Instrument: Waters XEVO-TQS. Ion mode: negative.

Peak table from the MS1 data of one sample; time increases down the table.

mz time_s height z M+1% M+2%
137.192 306 1.6e6 - - -
146.411 306 1.5e6 - - -
137.256 306 1.4e6 - - -
179.511 306 1.4e6 - - -
298.650 306 1.2e6 - - -
299.226 306 1.2e6 - - -
200.894 308 4.7e6 - - -
450.430 308 4.0e6 - - -
200.701 308 3.9e6 - - -
151.277 308 3.2e6 - - -
255.502 308 2.9e6 - - -
151.213 308 2.8e6 - - -
150.573 308 2.3e6 - - -
180.919 308 1.6e6 - - -
450.942 308 1.5e6 - - -
88.662 308 1.5e6 - - -
203.006 308 1.3e6 - - -
202.942 308 1.1e6 - - -
88.982 308 1.0e6 - - -
216.707 311 7.9e6 - - -
217.347 311 3.0e6 - - -
298.906 311 2.1e6 - - -
158.703 311 1.8e6 - - -
299.162 311 1.6e6 - - -
171.828 311 1.4e6 - - -
156.911 311 1.4e6 - - -
158.832 311 1.3e6 - - -
202.814 311 1.3e6 - - -
124.131 311 1.1e6 - - -
116.448 311 1.0e6 - - -
283.222 314 4.2e6 - - -
282.902 314 4.2e6 - - -
283.478 314 3.7e6 - - -
283.542 314 2.8e6 - - -
283.670 314 2.0e6 - - -
217.411 314 1.9e6 - - -
172.724 314 1.6e6 - - -
175.093 314 1.5e6 - - -
253.454 314 1.2e6 - - -
128.229 314 1.1e6 - - -
136.616 314 1.0e6 - - -
201.854 314 9.6e5 - - -
178.614 316 7.1e6 - - -
254.926 316 5.2e6 - - -
255.310 316 5.0e6 - - -
283.350 316 4.3e6 - - -
282.838 316 3.7e6 - - -
216.386 316 3.4e6 - - -
450.302 316 3.2e6 - - -
478.211 316 3.0e6 - - -
284.118 316 1.6e6 - - -
174.965 316 1.6e6 - - -
479.363 316 1.5e6 - - -
172.532 316 1.0e6 - - -
127.652 316 9.4e5 - - -
125.732 316 7.9e5 - - -
116.769 319 2.4e6 - - -
479.299 319 1.6e6 - - -
217.987 319 1.5e6 - - -
202.238 319 1.5e6 - - -
124.067 319 1.4e6 - - -
59.722 319 1.1e6 - - -
265.233 319 1.0e6 - - -
217.731 319 9.2e5 - - -
61.771 322 7.5e6 - - -
449.789 322 4.1e6 - - -
255.246 322 4.0e6 - - -
146.987 322 3.9e6 - - -
255.566 322 3.2e6 - - -
147.115 322 2.7e6 - - -
450.045 322 2.7e6 - - -
478.659 322 2.2e6 - - -
254.606 322 2.0e6 - - -
114.464 322 2.0e6 - - -
284.182 322 1.6e6 - - -
158.896 322 1.5e6 - - -
201.470 322 1.5e6 - - -
179.575 322 1.3e6 - - -
202.878 322 1.3e6 - - -
151.405 322 1.1e6 - - -
398.643 322 1.0e6 - - -
201.982 322 9.8e5 - - -
58.378 322 7.8e5 - - -
449.853 324 3.8e6 - - -
450.237 324 3.2e6 - - -
478.403 324 2.8e6 - - -
478.531 324 2.1e6 - - -
253.069 324 1.7e6 - - -
398.963 324 1.6e6 - - -
180.087 324 1.4e6 - - -
217.859 324 1.2e6 - - -
256.014 324 1.1e6 - - -
88.854 324 1.0e6 - - -
134.759 324 9.0e5 - - -
216.578 327 5.8e6 - - -
201.214 327 5.1e6 - - -
62.219 327 4.4e6 - - -
150.637 327 3.3e6 - - -
150.829 327 3.2e6 - - -
179.447 327 2.7e6 - - -
451.006 327 1.9e6 - - -
256.078 327 1.8e6 - - -
151.341 327 1.7e6 - - -
147.244 327 1.5e6 - - -
159.088 327 7.3e5 - - -
61.707 329 5.8e6 - - -
478.339 329 2.8e6 - - -
449.917 329 2.7e6 - - -
252.685 329 2.5e6 - - -
451.390 329 2.2e6 - - -
95.192 329 2.1e6 - - -
282.646 329 2.1e6 - - -
451.070 329 1.7e6 - - -
186.937 329 1.2e6 - - -
217.795 329 1.1e6 - - -
114.400 329 8.7e5 - - -
217.283 332 5.0e6 - - -
450.109 332 3.4e6 - - -
62.283 332 3.1e6 - - -
202.046 332 2.1e6 - - -
451.262 332 2.0e6 - - -
498.439 332 1.8e6 - - -
252.813 332 1.7e6 - - -
217.923 332 1.4e6 - - -
479.491 332 1.2e6 - - -
175.221 332 1.2e6 - - -
254.862 335 4.8e6 - - -
200.637 335 3.5e6 - - -
166.194 335 2.5e6 - - -
340.965 335 2.2e6 - - -
449.597 335 1.7e6 - - -
477.699 335 1.7e6 - - -
202.110 335 1.6e6 - - -
203.070 335 1.6e6 - - -
218.179 335 1.4e6 - - -
256.334 335 1.3e6 - - -
498.503 335 1.2e6 - - -
216.322 335 1.2e6 - - -
284.310 335 1.1e6 - - -
449.981 337 3.9e6 - - -
114.976 337 2.6e6 - - -
120.482 337 2.4e6 - - -
89.110 337 2.3e6 - - -
137.064 337 1.6e6 - - -
478.851 337 1.4e6 - - -
118.625 337 1.4e6 - - -
180.023 337 1.3e6 - - -
479.107 337 1.2e6 - - -
227.078 337 9.9e5 - - -
197.244 337 8.1e5 - - -
165.298 340 9.9e6 - - -
164.465 340 9.3e6 - - -
244.491 340 9.2e6 - - -
120.866 340 8.3e6 - - -
245.259 340 7.8e6 - - -
121.122 340 7.5e6 - - -
120.674 340 7.4e6 - - -
120.994 340 7.3e6 - - -
121.058 340 7.3e6 - - -
165.362 340 7.1e6 - - -
245.323 340 7.0e6 - - -
120.802 340 6.9e6 - - -
121.250 340 6.5e6 - - -
120.610 340 5.8e6 - - -
244.427 340 5.7e6 - - -
121.314 340 5.0e6 - - -
120.546 340 4.7e6 - - -
164.401 340 3.6e6 - - -
478.595 340 2.7e6 - - -
174.901 340 2.7e6 - - -
478.467 340 2.5e6 - - -
123.619 340 2.4e6 - - -
165.618 340 2.2e6 - - -
165.746 340 2.0e6 - - -
146.539 340 1.9e6 - - -
478.915 340 1.7e6 - - -
166.258 340 1.6e6 - - -
187.129 340 1.6e6 - - -
201.918 340 1.3e6 - - -
120.930 343 8.2e6 - - -
120.738 343 7.4e6 - - -
121.186 343 7.4e6 - - -
254.670 343 3.1e6 - - -
165.426 343 3.1e6 - - -
165.682 343 2.6e6 - - -
165.938 343 1.7e6 - - -
186.873 343 1.7e6 - - -
283.862 343 1.5e6 - - -
175.029 343 1.4e6 - - -
179.959 343 1.4e6 - - -
146.859 345 2.5e6 - - -
128.101 345 1.9e6 - - -
127.909 345 1.6e6 - - -
451.454 345 1.5e6 - - -
256.270 345 1.4e6 - - -
498.695 345 1.1e6 - - -
216.450 348 4.2e6 - - -
146.603 348 1.8e6 - - -
137.000 348 1.7e6 - - -
164.337 348 1.5e6 - - -
